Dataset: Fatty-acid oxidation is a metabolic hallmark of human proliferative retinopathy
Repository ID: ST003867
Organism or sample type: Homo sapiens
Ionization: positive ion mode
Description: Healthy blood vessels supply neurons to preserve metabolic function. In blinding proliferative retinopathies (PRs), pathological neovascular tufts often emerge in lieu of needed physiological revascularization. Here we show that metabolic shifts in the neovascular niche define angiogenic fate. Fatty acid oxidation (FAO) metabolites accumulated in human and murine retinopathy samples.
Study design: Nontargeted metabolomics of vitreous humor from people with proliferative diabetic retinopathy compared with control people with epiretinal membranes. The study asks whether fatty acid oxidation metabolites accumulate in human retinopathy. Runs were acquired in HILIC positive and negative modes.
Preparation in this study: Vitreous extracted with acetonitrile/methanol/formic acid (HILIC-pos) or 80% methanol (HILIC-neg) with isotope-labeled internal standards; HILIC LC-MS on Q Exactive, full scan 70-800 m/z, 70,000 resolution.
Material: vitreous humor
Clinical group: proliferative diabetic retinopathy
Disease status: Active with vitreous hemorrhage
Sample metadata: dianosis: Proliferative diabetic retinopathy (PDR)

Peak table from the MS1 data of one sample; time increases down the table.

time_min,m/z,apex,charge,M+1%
1.77,271.227,2.8e5,-,-
1.77,307.263,2.3e5,-,-
1.77,309.242,2.1e5,-,-
1.77,295.263,1.9e5,-,-
1.77,174.128,1.9e5,-,-
1.77,251.237,1.7e5,-,-
1.77,303.232,1.7e5,-,-
1.77,518.260,1.6e5,-,-
1.77,314.269,1.6e5,-,-
1.77,351.289,1.5e5,-,-
1.77,261.221,1.5e5,-,-
1.77,325.274,1.5e5,-,-
1.77,285.221,1.3e5,-,-
1.77,395.316,1.2e5,-,-
1.77,284.222,1.2e5,-,-
1.77,283.144,1.2e5,-,-
1.78,269.248,1.5e6,1,20
1.78,442.171,1.5e6,1,20
1.78,578.260,8.1e5,1,37
1.78,241.216,7.8e5,-,-
1.78,281.102,5.8e5,-,-
1.78,332.149,5.8e5,-,-
1.78,279.232,5.5e5,-,-
1.78,207.174,4.1e5,-,-
1.78,273.185,4.0e5,-,-
1.78,127.112,3.6e5,-,-
1.78,307.227,3.3e5,-,-
1.78,305.248,2.4e5,-,-
1.78,237.221,2.4e5,-,-
1.78,425.144,2.3e5,-,-
1.78,293.248,2.3e5,-,-
1.78,443.206,2.0e5,-,-
1.78,367.284,2.0e5,-,-
1.78,583.215,1.8e5,-,-
1.78,97.101,1.7e5,-,-
1.78,254.211,1.7e5,-,-
1.78,411.311,1.6e5,-,-
1.78,233.226,1.5e5,-,-
1.78,349.274,1.2e5,-,-
1.78,263.128,1.0e6,1,19
1.78,297.242,8.2e5,1,17
1.78,167.034,6.2e5,-,-
1.78,267.232,4.4e5,-,-
1.78,273.221,3.4e5,-,-
1.78,734.277,3.3e5,1,39
1.78,355.284,3.2e5,-,-
1.78,206.154,3.1e5,-,-
1.78,413.196,2.7e5,-,-
1.78,311.258,2.4e5,-,-
1.78,291.232,2.4e5,-,-
1.78,177.164,2.2e5,-,-
1.78,233.190,1.9e5,-,-
1.78,299.222,1.7e5,-,-
1.78,485.239,1.6e5,-,-
1.78,211.206,1.6e5,-,-
1.78,376.176,1.5e5,-,-
1.78,370.150,1.4e5,-,-
1.78,562.322,1.4e5,-,-
1.78,193.195,1.4e5,-,-
1.78,553.390,1.4e5,-,-
1.78,335.258,1.3e5,-,-
1.78,333.279,1.2e5,-,-
1.78,503.268,1.1e5,-,-
1.79,614.244,6.3e5,1,34
1.79,261.112,4.5e5,-,-
1.79,235.206,2.1e5,-,-
1.80,502.244,1.7e6,1,28
1.80,295.227,1.3e6,1,17
1.80,289.216,7.4e5,1,18
1.80,317.196,6.2e5,-,-
1.80,430.244,4.8e5,1,26
1.80,225.185,4.7e5,-,-
1.80,271.206,3.8e5,-,-
1.80,213.185,3.8e5,-,-
1.80,137.132,3.3e5,-,-
1.80,316.212,2.9e5,-,-
1.80,165.164,2.9e5,-,-
1.80,263.201,2.9e5,-,-
1.80,480.353,2.7e5,-,-
1.80,597.218,2.4e5,-,-
1.80,223.206,2.2e5,-,-
1.80,183.174,2.1e5,-,-
1.80,249.221,2.1e5,-,-
1.80,315.196,1.9e5,-,-
1.80,572.380,1.8e5,-,-
1.80,225.091,1.8e5,-,-
1.80,205.195,1.7e5,-,-
1.80,588.374,1.6e5,-,-
1.80,353.269,1.6e5,-,-
1.80,365.305,1.3e5,-,-
1.80,399.193,1.3e5,-,-
1.80,231.211,1.3e5,-,-
1.80,301.216,1.3e5,-,-
1.80,411.217,1.3e5,-,-
1.81,227.200,1.3e6,1,16
1.81,313.237,7.1e5,1,24
1.81,341.196,6.8e5,1,23
1.81,330.264,6.7e5,-,-
1.81,473.251,6.6e5,-,-
1.81,457.277,6.3e5,-,-
1.81,324.196,5.5e5,-,-
1.81,415.197,5.2e5,-,-
1.81,435.201,5.1e5,-,-
1.81,251.128,5.0e5,-,-
1.81,239.201,4.9e5,-,-
1.81,362.217,4.8e5,-,-
1.81,270.279,4.6e5,-,-
1.81,277.216,4.5e5,-,-
1.81,194.118,4.5e5,-,-
1.81,151.148,3.9e5,-,-
1.81,283.227,3.5e5,-,-
1.81,281.211,3.2e5,-,-
1.81,81.070,2.8e5,-,-
1.81,283.079,2.4e5,-,-
1.81,361.237,2.4e5,-,-
1.81,323.258,2.3e5,-,-
1.81,492.223,2.2e5,-,-
1.81,346.222,2.1e5,-,-
1.81,339.253,2.1e5,-,-
1.81,553.187,2.1e5,-,-
1.81,325.237,2.0e5,-,-
1.81,446.254,1.8e5,-,-
1.81,177.055,1.7e5,-,-
1.81,319.227,1.6e5,-,-
1.81,157.122,1.6e5,-,-
1.81,355.248,1.6e5,-,-
1.81,358.295,1.3e5,-,-
1.81,341.269,1.3e5,-,-
1.81,364.197,1.2e5,-,-
1.81,525.197,1.2e5,-,-
1.81,300.253,1.0e5,-,-
1.82,277.128,1.4e6,-,-
1.82,267.196,1.1e6,1,16
1.82,180.102,6.5e5,-,-
1.82,251.201,5.7e5,-,-
1.82,265.216,5.4e5,-,-
1.82,311.222,3.0e5,-,-
1.82,341.232,2.2e5,-,-
1.82,351.253,1.7e5,-,-
1.82,195.174,1.6e5,-,-
1.82,337.237,1.4e5,-,-
1.82,247.206,1.3e5,-,-
1.82,169.159,1.1e5,-,-
1.83,133.065,1.4e6,-,-
1.83,157.050,1.2e6,-,-
1.83,203.091,1.1e6,-,-
1.83,219.195,9.9e5,1,15
1.83,322.180,9.7e5,1,28
1.83,462.202,8.5e5,1,24
1.83,438.158,6.4e5,-,-
1.83,269.211,5.1e5,-,-
1.83,191.179,4.3e5,-,-
1.83,209.190,4.0e5,-,-
1.83,376.233,3.0e5,-,-
1.83,327.217,2.8e5,-,-
1.83,433.200,2.6e5,-,-
1.83,293.211,2.2e5,-,-
1.83,289.253,1.6e5,-,-
1.83,440.155,1.6e5,-,-
1.83,115.039,1.4e5,-,-
1.83,233.117,1.3e5,-,-
1.83,284.141,1.1e5,-,-
1.84,123.117,9.1e5,-,-
1.84,237.185,8.7e5,1,16
1.84,255.195,6.5e5,-,-
1.84,478.205,6.5e5,1,30
1.84,502.265,4.3e5,-,-
1.84,285.206,3.3e5,-,-
1.84,275.237,3.2e5,-,-
1.84,434.208,3.1e5,-,-
1.84,263.164,2.3e5,-,-
1.84,141.127,2.2e5,-,-
1.84,236.222,2.1e5,-,-
1.84,297.206,2.1e5,-,-
1.84,267.149,1.9e5,-,-
1.84,287.201,1.8e5,-,-
1.84,383.243,1.7e5,-,-
1.84,203.179,1.6e5,-,-
1.84,436.254,1.5e5,-,-
1.84,305.211,1.3e5,-,-
1.84,367.248,1.3e5,-,-
1.85,334.186,1.1e6,-,-
1.85,253.180,9.1e5,1,22
1.85,388.160,7.5e5,-,-
1.85,227.091,7.4e5,-,-
1.85,478.234,7.1e5,-,-
1.85,446.208,6.7e5,1,32
1.85,299.113,5.4e5,-,-
1.85,449.149,5.1e5,-,-
1.85,329.150,4.2e5,-,-
1.85,327.008,4.1e5,-,-
1.85,309.206,3.4e5,-,-
1.85,265.180,3.3e5,-,-
1.85,302.196,3.2e5,-,-
1.85,353.123,3.2e5,-,-
1.85,371.134,3.2e5,-,-
1.85,283.190,3.1e5,-,-
1.85,205.159,2.6e5,-,-
1.85,302.233,2.2e5,-,-
1.85,166.086,2.2e5,-,-
